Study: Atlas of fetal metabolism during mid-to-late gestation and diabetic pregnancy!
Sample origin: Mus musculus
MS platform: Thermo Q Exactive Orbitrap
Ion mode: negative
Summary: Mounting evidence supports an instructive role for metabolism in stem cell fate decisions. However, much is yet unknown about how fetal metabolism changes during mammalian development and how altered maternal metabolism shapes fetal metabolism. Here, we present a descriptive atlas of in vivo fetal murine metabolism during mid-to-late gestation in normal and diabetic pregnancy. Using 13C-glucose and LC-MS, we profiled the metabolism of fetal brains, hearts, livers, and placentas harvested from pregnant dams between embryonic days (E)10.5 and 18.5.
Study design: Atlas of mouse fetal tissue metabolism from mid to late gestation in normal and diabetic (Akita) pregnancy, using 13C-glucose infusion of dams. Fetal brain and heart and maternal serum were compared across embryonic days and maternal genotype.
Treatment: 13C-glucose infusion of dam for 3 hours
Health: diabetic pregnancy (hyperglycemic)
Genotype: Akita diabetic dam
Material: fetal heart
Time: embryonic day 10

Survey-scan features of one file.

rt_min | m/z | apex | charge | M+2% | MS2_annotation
1.39 | 485.143 | 8.6e5 | - | - |
1.44 | 697.292 | 2.0e7 | 1 | 8 |
1.44 | 653.302 | 3.8e6 | 1 | - |
1.44 | 971.573 | 2.3e6 | 1 | 22 |
1.44 | 681.297 | 1.9e6 | 1 | - |
1.44 | 470.257 | 1.8e6 | 1 | - |
1.44 | 885.550 | 1.3e6 | 1 | - |
1.44 | 469.250 | 1.1e6 | - | - |
1.44 | 485.003 | 1.0e6 | - | - |
1.44 | 883.535 | 1.0e6 | 1 | - |
1.44 | 326.148 | 9.1e5 | - | - |
1.44 | 77.478 | 9.1e5 | - | - |
1.44 | 311.143 | 8.4e5 | - | - |
1.44 | 564.344 | 7.4e5 | - | - |
1.44 | 678.298 | 5.9e5 | - | - |
1.48 | 485.283 | 4.9e8 | 1 | 5 |
1.48 | 325.184 | 2.6e7 | 1 | 5 |
1.48 | 339.200 | 1.7e7 | 1 | 3 |
1.48 | 483.276 | 2.4e6 | 1 | - |
1.48 | 255.174 | 2.3e6 | - | - |
1.48 | 239.060 | 1.7e6 | - | - |
1.48 | 293.180 | 1.6e6 | - | - |
1.48 | 313.079 | 1.4e6 | - | - |
1.48 | 337.312 | 1.4e6 | - | - |
1.48 | 384.312 | 1.3e6 | 1 | - |
1.48 | 842.556 | 1.2e6 | 1 | - |
1.48 | 255.338 | 1.2e6 | - | - |
1.48 | 121.321 | 1.1e6 | - | - |
1.48 | 400.307 | 1.1e6 | - | - |
1.48 | 818.556 | 9.7e5 | 1 | - |
1.48 | 401.291 | 9.2e5 | - | - |
1.48 | 409.312 | 8.3e5 | - | - |
1.48 | 484.992 | 7.7e5 | 3 | - |
1.48 | 297.280 | 7.0e5 | - | - |
1.48 | 311.296 | 6.7e5 | - | - |
1.48 | 866.556 | 6.3e5 | - | - |
1.48 | 327.233 | 6.1e5 | - | - |
1.48 | 565.349 | 5.9e5 | - | - |
1.48 | 868.570 | 5.3e5 | - | - |
1.48 | 121.572 | 4.7e5 | - | - |
1.48 | 816.539 | 4.6e5 | - | - |
1.48 | 77.477 | 4.0e5 | - | - |
1.48 | 223.028 | 3.8e5 | - | - |
1.53 | 283.265 | 2.9e8 | 1 | 2 |
1.53 | 547.283 | 9.6e7 | 1 | 7 |
1.53 | 281.249 | 2.8e7 | 1 | 6 |
1.53 | 311.169 | 2.6e7 | 1 | 4 |
1.53 | 297.153 | 7.9e6 | 1 | - |
1.53 | 269.249 | 6.9e6 | 1 | - |
1.53 | 255.244 | 4.6e6 | - | - |
1.53 | 265.148 | 3.8e6 | 1 | - |
1.53 | 255.126 | 2.8e6 | 1 | - |
1.53 | 356.281 | 2.8e6 | 1 | - |
1.53 | 255.344 | 2.8e6 | 1 | - |
1.53 | 279.233 | 2.7e6 | - | - |
1.53 | 255.180 | 2.0e6 | - | - |
1.53 | 372.275 | 1.7e6 | 1 | - |
1.53 | 326.270 | 1.7e6 | - | - |
1.53 | 335.187 | 1.6e6 | 1 | 31 |
1.53 | 308.296 | 1.5e6 | - | - |
1.53 | 303.200 | 1.2e6 | - | - |
1.53 | 309.175 | 1.2e6 | - | - |
1.53 | 485.427 | 1.1e6 | - | - |
1.53 | 485.409 | 9.2e5 | - | - |
1.53 | 539.505 | 8.4e5 | - | - |
1.53 | 70.816 | 8.0e5 | - | - |
1.53 | 403.307 | 7.9e5 | - | - |
1.53 | 431.338 | 7.7e5 | - | - |
1.53 | 321.211 | 7.5e5 | - | - |
1.53 | 844.570 | 7.4e5 | 1 | - |
1.53 | 353.201 | 7.2e5 | - | - |
1.53 | 337.206 | 6.6e5 | - | - |
1.53 | 280.141 | 6.4e5 | - | - |
1.53 | 510.286 | 6.1e5 | - | - |
1.53 | 323.169 | 5.6e5 | - | - |
1.53 | 286.215 | 4.4e5 | - | - |
1.53 | 846.584 | 4.3e5 | - | - |
1.53 | 527.264 | 3.7e5 | - | - |
1.53 | 183.010 | 3.7e5 | - | - |
1.57 | 255.233 | 1.0e9 | 1 | 1 |
1.57 | 227.202 | 5.6e8 | 1 | 1 |
1.57 | 447.135 | 2.6e7 | 1 | - |
1.57 | 297.244 | 9.4e6 | 1 | 6 |
1.57 | 241.217 | 9.2e6 | 1 | - |
1.57 | 329.270 | 5.7e6 | 1 | - | C19H37O4-
1.57 | 253.218 | 5.5e6 | 1 | 43 |
1.57 | 449.151 | 4.6e6 | 1 | - |
1.57 | 298.239 | 3.4e6 | 1 | - |
1.57 | 357.301 | 3.1e6 | 1 | - |
1.57 | 355.168 | 3.0e6 | 1 | - |
1.57 | 585.510 | 2.2e6 | 1 | - |
1.57 | 342.265 | 1.9e6 | - | - |
1.57 | 511.473 | 1.9e6 | 1 | - |
1.57 | 483.442 | 1.7e6 | - | - |
1.57 | 283.212 | 1.6e6 | - | - |
1.57 | 275.169 | 1.5e6 | - | - |
1.57 | 485.235 | 1.3e6 | 3 | - |
1.57 | 295.228 | 1.3e6 | - | - |
1.57 | 270.208 | 1.3e6 | - | - |
1.57 | 280.281 | 1.2e6 | - | - |
